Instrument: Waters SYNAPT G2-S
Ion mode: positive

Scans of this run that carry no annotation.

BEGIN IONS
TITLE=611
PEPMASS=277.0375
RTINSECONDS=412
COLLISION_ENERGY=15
249.160 4
246.964 4
219.115 5
201.089 4
201.043 33
194.928 6
194.918 4
190.884 4
178.091 6
178.074 5
176.959 7
174.961 9
174.956 4
173.047 5
170.995 4
166.071 4
164.057 4
161.133 4
155.048 4
152.107 4
151.919 4
148.990 4
145.098 7
143.082 6
135.078 3
129.069 10
129.007 3
128.057 3
123.079 9
121.024 3
119.084 4
115.053 5
112.997 26
112.992 7
112.001 9
110.999 100
END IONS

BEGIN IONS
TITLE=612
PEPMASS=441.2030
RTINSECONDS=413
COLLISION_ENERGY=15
441.199 9
266.177 11
265.744 2
265.174 100
248.149 2
247.152 3
END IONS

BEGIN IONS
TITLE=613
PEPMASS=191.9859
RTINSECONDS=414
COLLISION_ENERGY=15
166.105 35
165.069 35
151.052 54
150.043 50
148.048 33
135.114 50
134.180 31
107.046 100
END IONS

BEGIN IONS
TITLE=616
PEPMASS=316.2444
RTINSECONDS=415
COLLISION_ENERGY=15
316.244 100
292.832 45
292.677 33
290.867 31
283.734 31
280.103 28
261.787 37
257.168 57
243.107 60
235.861 36
233.938 33
217.088 40
207.957 33
201.234 27
199.150 34
197.055 27
181.053 27
179.067 45
178.976 32
178.143 28
171.117 29
160.800 27
156.972 37
153.066 39
147.915 34
146.096 30
141.066 33
134.826 32
132.173 28
128.058 28
123.097 49
122.860 57
119.086 37
111.086 41
110.980 62
105.070 36
END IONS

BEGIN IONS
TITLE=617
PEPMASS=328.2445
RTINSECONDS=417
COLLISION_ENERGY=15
328.241 33
291.113 55
289.175 42
269.163 56
263.139 44
254.130 58
241.123 39
240.089 38
239.184 61
233.103 50
227.067 34
211.113 41
209.871 64
209.117 63
209.113 42
209.077 51
208.991 44
208.094 64
207.009 36
191.101 47
191.073 100
173.966 34
173.066 45
166.023 38
162.980 44
161.027 48
147.114 33
145.096 48
144.097 45
143.082 47
141.068 50
129.066 34
123.041 36
121.064 53
115.053 41
109.102 36
END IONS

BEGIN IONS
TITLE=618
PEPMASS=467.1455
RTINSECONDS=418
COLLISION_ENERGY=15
293.123 2
292.121 13
291.117 100
273.105 3
END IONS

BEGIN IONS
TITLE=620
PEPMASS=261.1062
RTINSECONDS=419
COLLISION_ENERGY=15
223.127 37
209.128 74
209.117 39
203.180 79
202.079 35
201.155 27
200.969 44
193.101 29
191.076 73
189.064 58
189.054 29
184.125 34
175.039 35
173.094 32
172.118 40
171.116 52
170.068 69
165.069 29
163.109 56
163.074 31
159.119 53
159.082 71
147.011 58
145.083 45
138.970 34
135.040 50
133.098 100
133.064 47
131.000 44
129.070 26
123.077 37
119.063 47
118.072 39
117.058 42
115.053 47
109.100 32
END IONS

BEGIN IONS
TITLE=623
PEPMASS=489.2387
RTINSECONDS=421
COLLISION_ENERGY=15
489.240 64
424.881 8
317.213 18
317.207 19
314.212 14
313.210 100
313.098 8
303.991 15
301.993 23
299.863 9
255.990 10
241.993 10
239.996 16
239.992 8
227.995 20
213.980 14
205.990 11
203.996 23
199.019 69
197.985 24
181.008 11
173.987 39
171.022 10
169.028 69
164.003 7
162.998 20
162.975 10
160.979 12
160.975 7
159.111 13
151.020 10
151.015 45
141.020 13
141.015 9
135.115 9
133.052 7
END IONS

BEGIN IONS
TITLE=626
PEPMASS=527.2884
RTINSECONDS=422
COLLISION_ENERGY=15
511.253 10
490.239 20
489.240 100
487.315 9
445.188 7
354.199 19
353.262 11
352.279 9
351.290 17
351.279 29
351.252 15
351.185 10
350.675 11
313.212 12
313.207 23
293.031 14
273.215 13
256.212 26
256.038 8
255.212 40
255.205 59
246.084 7
241.124 12
229.195 6
213.069 9
199.143 19
199.016 9
190.167 7
189.015 11
173.130 16
163.001 9
161.132 7
148.119 7
145.103 8
133.100 9
105.069 8
END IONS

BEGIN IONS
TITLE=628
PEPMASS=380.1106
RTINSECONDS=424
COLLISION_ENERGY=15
353.119 6
349.994 7
340.158 6
338.746 5
332.727 6
322.141 5
320.168 6
301.161 7
300.156 14
295.320 6
280.138 7
271.976 9
237.274 5
232.903 5
216.070 9
215.070 28
215.064 8
197.055 21
187.145 5
187.073 13
186.065 7
173.060 8
170.066 7
169.063 100
164.106 18
161.094 6
159.086 6
149.094 7
142.072 11
141.939 7
141.069 50
119.085 6
115.052 16
112.075 19
105.068 6
103.053 11
END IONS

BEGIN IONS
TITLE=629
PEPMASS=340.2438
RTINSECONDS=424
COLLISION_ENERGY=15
325.201 56
312.853 62
286.989 53
283.097 49
274.111 42
259.864 56
257.190 91
254.261 78
244.054 47
240.854 40
238.927 42
237.121 42
237.105 91
229.090 47
228.997 51
223.145 82
221.072 49
205.155 82
204.136 40
195.175 47
192.925 100
188.149 44
183.172 89
181.060 40
152.061 91
147.116 44
143.085 96
142.076 82
141.018 60
135.114 40
133.102 53
128.989 62
125.093 42
121.910 98
111.023 58
105.069 82
END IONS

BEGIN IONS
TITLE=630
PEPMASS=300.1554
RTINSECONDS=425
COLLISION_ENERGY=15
282.229 32
266.196 44
254.191 33
239.182 48
233.143 55
226.165 33
199.149 75
183.077 34
181.099 38
175.145 36
175.037 31
174.098 34
173.133 37
173.127 32
171.113 48
161.135 31
161.130 38
159.114 54
157.102 87
156.091 42
154.078 48
151.097 38
145.100 67
143.084 96
143.019 31
138.080 51
136.130 31
131.083 38
129.066 66
128.062 55
121.100 100
119.087 32
119.082 32
117.070 62
108.079 32
107.084 37
END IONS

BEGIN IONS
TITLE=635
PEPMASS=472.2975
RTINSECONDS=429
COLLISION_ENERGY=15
472.295 100
467.089 4
466.960 3
455.294 10
454.299 7
454.290 31
452.025 5
433.102 3
429.766 5
419.876 4
397.319 4
393.156 3
374.064 4
360.761 6
333.062 9
330.240 4
328.087 4
312.084 4
295.226 6
293.720 7
289.081 3
283.090 5
280.043 7
263.157 5
260.121 3
240.089 6
217.085 3
209.005 4
203.141 4
158.029 4
151.024 5
141.070 4
133.100 7
127.956 3
125.129 8
119.085 5
END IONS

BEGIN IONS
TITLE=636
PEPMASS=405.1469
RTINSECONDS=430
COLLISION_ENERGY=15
391.129 49
370.314 46
367.212 74
348.251 85
347.177 49
345.099 54
343.242 56
283.043 56
267.098 85
259.203 82
251.100 56
244.059 56
239.930 69
231.205 38
229.120 77
225.128 46
218.076 69
207.182 43
199.072 49
188.116 41
179.931 46
176.200 38
161.047 49
157.085 44
157.066 82
145.097 38
143.086 79
143.035 46
141.070 59
137.962 41
135.044 41
131.085 56
130.076 49
128.059 38
123.079 41
105.070 100
END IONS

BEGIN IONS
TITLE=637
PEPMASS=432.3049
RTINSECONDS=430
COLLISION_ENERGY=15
416.849 69
415.307 56
414.294 61
397.309 35
376.197 93
375.226 70
363.178 35
361.112 59
355.011 43
347.185 44
303.210 33
295.158 35
282.082 35
281.193 48
279.131 43
269.182 67
260.070 37
259.169 33
227.178 56
227.125 43
219.119 52
215.074 52
209.128 46
193.096 39
188.152 53
183.114 33
182.113 33
175.003 43
174.912 35
160.972 44
154.079 37
146.143 35
135.119 100
133.100 33
121.099 35
119.086 83
END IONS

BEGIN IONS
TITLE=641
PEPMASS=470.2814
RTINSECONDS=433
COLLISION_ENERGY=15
470.281 100
463.204 1
457.336 1
452.276 1
449.946 1
413.259 1
397.066 1
395.250 1
344.682 1
342.243 1
295.271 1
295.221 1
293.206 1
275.071 1
241.191 1
236.880 1
END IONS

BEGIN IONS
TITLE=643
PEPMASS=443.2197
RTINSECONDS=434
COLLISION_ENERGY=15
427.245 19
400.256 21
400.242 16
400.158 21
360.173 16
326.254 21
325.245 22
315.223 18
313.210 18
304.085 24
289.173 18
274.075 17
267.212 18
267.189 23
245.182 17
237.105 16
229.159 16
227.140 24
226.040 14
224.155 17
215.176 34
201.160 26
201.122 16
197.130 51
185.136 16
185.130 63
169.902 14
169.100 19
154.122 29
147.116 100
145.100 95
143.084 24
130.078 17
119.082 17
116.062 21
109.100 31
END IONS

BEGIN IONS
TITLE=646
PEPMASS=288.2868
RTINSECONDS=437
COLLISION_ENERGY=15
288.286 100
274.094 6
271.296 8
267.040 8
264.077 7
254.892 8
250.275 6
246.285 8
241.062 12
235.230 6
224.800 6
224.150 8
223.972 10
212.791 9
207.028 6
206.265 11
205.956 14
200.876 8
197.942 8
197.914 7
197.830 22
196.122 9
189.053 8
175.916 9
171.046 8
165.875 14
159.982 7
150.043 13
147.115 6
142.076 7
141.069 9
119.083 7
113.954 8
107.088 11
106.085 33
102.985 7
END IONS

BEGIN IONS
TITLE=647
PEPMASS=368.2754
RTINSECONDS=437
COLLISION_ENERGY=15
368.277 100
330.898 43
329.131 36
328.967 67
323.694 52
320.157 43
315.192 50
310.172 38
291.076 69
267.717 50
261.106 48
259.141 90
258.030 81
243.211 52
224.073 74
220.143 55
199.004 88
194.994 76
194.202 40
183.118 38
180.019 50
171.112 43
154.957 64
149.135 48
145.013 38
144.102 64
140.115 60
136.874 48
136.110 88
131.086 33
129.993 38
121.914 36
115.086 79
111.117 78
110.105 81
END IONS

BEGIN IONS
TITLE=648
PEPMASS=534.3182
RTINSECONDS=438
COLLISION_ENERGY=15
534.323 21
527.429 11
515.213 8
484.148 6
442.761 6
423.162 6
407.769 10
375.673 7
372.046 15
363.163 10
362.272 5
361.270 13
360.222 5
360.212 14
359.254 8
359.213 100
359.202 15
358.177 6
346.272 10
345.936 6
333.066 8
325.205 9
321.073 9
315.188 6
312.281 8
299.224 11
299.216 7
297.137 7
279.230 10
259.281 6
250.970 7
214.953 12
200.020 8
187.074 8
159.117 6
135.981 11
END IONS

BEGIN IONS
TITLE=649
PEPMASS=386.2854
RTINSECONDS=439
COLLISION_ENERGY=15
386.285 43
376.350 100
374.242 20
353.246 41
345.168 45
343.199 28
341.285 25
328.149 41
326.144 23
315.045 41
265.330 30
264.133 30
257.080 39
239.102 41
239.052 26
227.113 28
222.082 23
201.125 23
193.192 45
185.024 32
180.034 29
170.996 23
162.022 23
151.051 32
143.994 45
140.072 22
139.998 23
128.892 23
119.085 22
109.062 23
END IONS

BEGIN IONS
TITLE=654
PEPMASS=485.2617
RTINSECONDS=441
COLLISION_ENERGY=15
468.130 31
405.256 11
390.820 14
383.093 10
380.724 10
375.224 17
364.762 10
358.656 14
351.924 10
344.075 11
311.252 22
311.196 25
310.240 10
296.164 10
286.142 9
267.834 11
261.081 17
249.969 10
239.131 11
227.150 11
226.212 14
221.952 9
217.194 11
188.071 10
174.011 10
173.130 22
173.095 19
170.992 12
165.046 10
162.111 100
141.063 20
132.903 10
113.940 17
105.067 17
103.095 13
103.042 28
END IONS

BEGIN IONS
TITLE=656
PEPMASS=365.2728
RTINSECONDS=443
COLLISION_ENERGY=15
365.268 28
329.079 35
323.159 26
319.145 31
299.206 46
295.164 44
295.129 44
282.179 35
265.110 48
265.057 30
262.216 37
259.102 26
254.097 33
240.233 100
227.823 48
227.138 37
225.108 30
214.130 28
209.131 41
207.062 28
203.069 35
196.114 30
191.180 50
189.162 85
185.008 30
167.035 80
163.143 28
157.062 26
135.979 39
135.010 33
129.067 41
126.967 42
125.096 48
123.116 28
107.050 44
END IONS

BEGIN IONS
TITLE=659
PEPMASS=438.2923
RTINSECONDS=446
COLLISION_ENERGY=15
438.290 100
421.214 3
420.230 3
412.435 3
393.770 3
384.143 3
377.157 2
377.086 3
360.211 3
358.127 4
340.161 6
337.199 3
335.196 2
330.260 2
302.885 7
300.057 4
272.901 2
263.169 4
263.108 3
262.209 3
245.091 4
229.159 5
223.069 2
216.096 2
209.125 4
201.054 4
194.100 2
157.097 5
149.927 3
143.086 3
133.098 3
125.094 5
117.070 3
116.991 3
109.074 2
104.991 6
END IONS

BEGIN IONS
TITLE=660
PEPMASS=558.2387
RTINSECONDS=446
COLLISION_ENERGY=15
523.246 30
518.273 35
486.568 75
470.044 46
461.237 20
458.252 20
441.177 24
440.300 41
439.291 23
438.993 24
438.298 47
438.287 100
383.231 24
382.298 19
381.286 35
381.222 34
379.867 19
366.186 29
356.849 23
355.201 20
343.427 34
343.216 45
324.757 23
303.231 36
298.219 28
283.232 19
276.106 24
274.983 30
261.143 30
225.042 36
210.026 36
207.171 24
192.122 20
142.941 21
142.935 57
107.084 24
END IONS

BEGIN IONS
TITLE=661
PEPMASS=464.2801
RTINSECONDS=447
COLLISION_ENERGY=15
464.274 38
460.051 68
447.067 49
410.223 54
407.196 38
406.158 62
385.296 68
368.310 51
367.118 92
344.684 62
340.077 46
339.269 89
338.097 62
329.240 65
316.138 62
297.221 41
297.105 54
288.239 41
267.087 57
229.120 86
228.181 86
205.048 59
203.066 56
175.075 38
173.136 73
168.089 46
161.131 41
159.029 81
154.059 100
149.135 84
147.117 100
135.081 38
130.077 46
126.020 48
119.086 84
END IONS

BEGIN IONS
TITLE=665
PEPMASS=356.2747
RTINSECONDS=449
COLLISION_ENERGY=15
356.273 59
351.274 100
327.980 33
318.096 26
317.049 29
309.097 45
307.048 26
306.710 38
300.195 26
295.993 28
295.168 36
293.697 40
277.107 24
272.129 26
269.106 53
264.230 50
258.813 24
245.133 53
241.197 26
235.834 33
235.735 41
227.066 38
216.859 45
191.173 29
187.149 31
161.133 29
156.894 40
149.022 26
139.041 52
117.066 50
105.072 57
END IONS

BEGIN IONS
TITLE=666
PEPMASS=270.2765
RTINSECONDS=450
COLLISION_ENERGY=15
268.725 53
257.154 59
238.149 94
233.848 56
215.102 68
213.126 76
211.126 44
207.028 85
202.155 44
199.103 47
196.087 44
187.149 47
175.111 50
159.117 55
145.100 53
141.018 76
133.101 100
131.948 50
131.083 49
129.066 53
120.089 56
119.085 100
END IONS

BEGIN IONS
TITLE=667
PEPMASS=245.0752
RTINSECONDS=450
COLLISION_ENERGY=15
229.179 40
205.064 35
201.103 39
190.094 39
188.143 33
172.986 28
142.045 100
141.068 26
132.166 47
128.922 30
123.079 28
119.973 33
105.068 37
END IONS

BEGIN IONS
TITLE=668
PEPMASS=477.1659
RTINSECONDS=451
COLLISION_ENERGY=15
463.220 13
459.308 14
416.314 18
415.222 13
406.080 32
392.849 34
379.438 15
376.717 18
349.152 14
325.038 31
323.275 22
319.112 23
317.151 33
308.823 14
305.242 46
303.227 30
302.142 23
301.215 15
301.142 100
301.133 29
301.113 27
294.873 34
287.889 14
283.781 15
283.203 16
244.086 38
188.877 23
187.105 16
185.009 20
171.113 13
163.108 34
147.079 60
135.105 14
132.076 18
118.069 14
107.084 21
END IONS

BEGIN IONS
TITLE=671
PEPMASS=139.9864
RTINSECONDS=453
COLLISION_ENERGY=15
108.655 100
END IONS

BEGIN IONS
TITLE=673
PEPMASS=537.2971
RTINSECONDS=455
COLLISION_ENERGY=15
537.293 100
523.221 5
520.295 6
519.286 9
518.196 6
511.341 10
490.300 11
485.374 6
471.225 7
469.551 8
435.194 14
422.265 6
410.080 6
391.017 5
383.134 6
365.154 14
363.244 8
363.224 7
361.763 5
361.272 6
361.228 19
350.726 5
307.158 6
291.195 6
262.151 7
248.951 7
246.954 7
236.990 7
192.067 6
191.038 6
185.006 5
181.008 7
145.098 8
139.006 5
119.082 5
104.989 6
END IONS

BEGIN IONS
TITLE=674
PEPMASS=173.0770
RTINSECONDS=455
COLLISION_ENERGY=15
157.137 38
129.071 100
121.028 77
105.067 80
END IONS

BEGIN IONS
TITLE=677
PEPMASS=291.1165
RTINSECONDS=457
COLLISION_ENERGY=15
289.254 36
286.819 51
276.083 38
275.174 31
265.819 27
263.124 27
249.976 38
240.134 31
236.209 27
232.142 33
231.108 35
222.100 35
218.127 36
214.023 45
209.125 93
209.096 36
208.143 51
192.091 47
190.130 60
183.112 62
181.014 31
168.798 56
164.105 58
162.952 75
156.042 25
151.120 71
149.095 44
125.070 100
END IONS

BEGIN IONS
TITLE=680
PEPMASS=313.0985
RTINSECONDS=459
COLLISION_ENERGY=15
300.104 42
280.702 39
253.194 44
248.084 47
237.958 39
231.069 50
211.227 44
195.071 58
184.038 83
172.127 39
155.858 83
150.836 42
140.916 78
140.075 100
124.072 69
100.073 47
END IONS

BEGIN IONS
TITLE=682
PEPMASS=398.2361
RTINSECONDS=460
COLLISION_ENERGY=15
398.236 100
END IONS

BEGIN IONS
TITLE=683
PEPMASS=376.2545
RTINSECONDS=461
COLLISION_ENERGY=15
376.253 100
359.249 3
358.239 2
319.246 2
310.688 2
303.186 8
302.184 19
302.176 3
294.186 3
294.180 2
293.212 2
293.203 11
293.185 15
293.175 5
292.201 19
276.174 3
275.174 17
275.006 3
271.275 3
266.001 3
218.124 7
210.105 4
209.122 7
208.140 5
191.117 4
177.210 4
175.871 3
162.062 3
161.130 2
154.024 2
145.080 2
139.096 4
134.048 4
127.040 2
126.052 3
125.070 7
END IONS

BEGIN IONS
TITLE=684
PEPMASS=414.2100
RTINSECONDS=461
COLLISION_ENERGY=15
414.209 100
399.320 12
388.382 9
378.211 17
359.828 18
355.892 19
331.254 9
306.081 9
298.721 12
295.081 9
285.176 24
282.872 13
272.291 11
268.095 11
250.919 11
230.021 14
222.202 9
219.137 22
208.021 14
190.122 13
179.139 18
171.032 11
169.005 12
163.146 25
151.111 12
145.099 12
END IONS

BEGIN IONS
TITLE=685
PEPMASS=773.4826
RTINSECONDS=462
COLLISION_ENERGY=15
691.548 16
629.465 25
627.516 22
618.961 16
589.810 23
587.614 17
586.163 32
565.865 19
563.315 40
557.924 17
550.881 23
541.822 34
541.609 38
531.044 23
510.842 36
498.142 17
489.651 54
488.193 18
480.019 19
478.900 57
470.684 25
443.391 26
435.839 41
428.733 22
406.743 17
402.737 24
399.243 17
398.241 100
398.230 72
389.072 23
353.059 17
339.777 22
308.730 31
266.160 18
250.791 18
END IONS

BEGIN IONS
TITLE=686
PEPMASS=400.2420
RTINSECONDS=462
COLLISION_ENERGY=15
400.242 100
392.762 86
391.892 60
383.205 44
356.226 74
339.105 30
304.791 64
289.029 58
284.094 74
280.832 30
238.106 38
219.171 34
219.163 30
172.120 48
159.079 38
149.098 54
146.070 64
140.002 44
109.883 42
106.064 45
END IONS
